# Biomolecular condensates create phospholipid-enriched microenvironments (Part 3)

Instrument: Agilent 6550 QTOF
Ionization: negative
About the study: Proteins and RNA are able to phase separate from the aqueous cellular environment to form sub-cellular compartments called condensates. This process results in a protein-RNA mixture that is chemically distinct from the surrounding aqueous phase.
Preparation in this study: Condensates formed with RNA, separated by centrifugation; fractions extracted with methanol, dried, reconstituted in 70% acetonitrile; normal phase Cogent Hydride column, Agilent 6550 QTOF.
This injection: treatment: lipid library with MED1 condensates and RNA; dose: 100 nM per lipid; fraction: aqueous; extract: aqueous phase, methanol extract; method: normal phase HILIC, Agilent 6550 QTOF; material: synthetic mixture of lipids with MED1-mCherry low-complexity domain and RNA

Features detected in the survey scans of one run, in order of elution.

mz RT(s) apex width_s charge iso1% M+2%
995.335 81 1.8e4 9 1 57 -
162.914 81 1.5e4 7 - - -
239.901 81 1.5e4 7 - - -
183.004 81 1.2e4 7 - - -
1091.372 81 1.0e4 6 1 74 -
596.334 81 8.8e3 4 - - -
230.990 81 7.9e3 4 - - -
115.921 81 6.9e3 6 - - -
773.309 81 5.4e3 4 - - -
579.026 81 4.8e3 4 - - -
124.985 82 3.9e4 21 - - -
245.896 82 2.4e4 9 - - -
291.994 82 1.5e4 9 - - -
195.953 82 1.2e4 8 - - -
162.940 82 8.6e3 9 - - -
240.902 82 8.5e3 6 - - -
771.294 82 5.6e3 4 - - -
194.990 83 2.0e4 9 - - -
244.988 83 1.4e4 15 - - -
376.994 83 9.2e3 12 - - -
1055.371 83 8.5e3 7 - - -
405.013 83 7.9e3 8 - - -
965.280 83 7.6e3 6 - - -
557.030 83 5.7e3 9 - - -
743.263 83 5.7e3 5 - - -
413.010 83 5.7e3 5 - - -
503.016 83 5.5e3 6 - - -
623.019 83 4.9e3 5 - - -
226.003 83 4.8e3 7 - - -
230.007 83 4.6e3 6 - - -
218.974 84 3.6e4 5 - - -
144.992 84 2.4e4 14 - - -
127.981 84 2.1e4 5 - - -
118.993 84 2.0e4 12 - - -
154.064 84 1.9e4 8 - - -
327.991 84 1.9e4 6 - - -
276.995 84 1.5e4 10 - - -
267.957 84 1.5e4 6 - - -
255.991 84 1.5e4 8 - - -
130.993 84 1.2e4 7 - - -
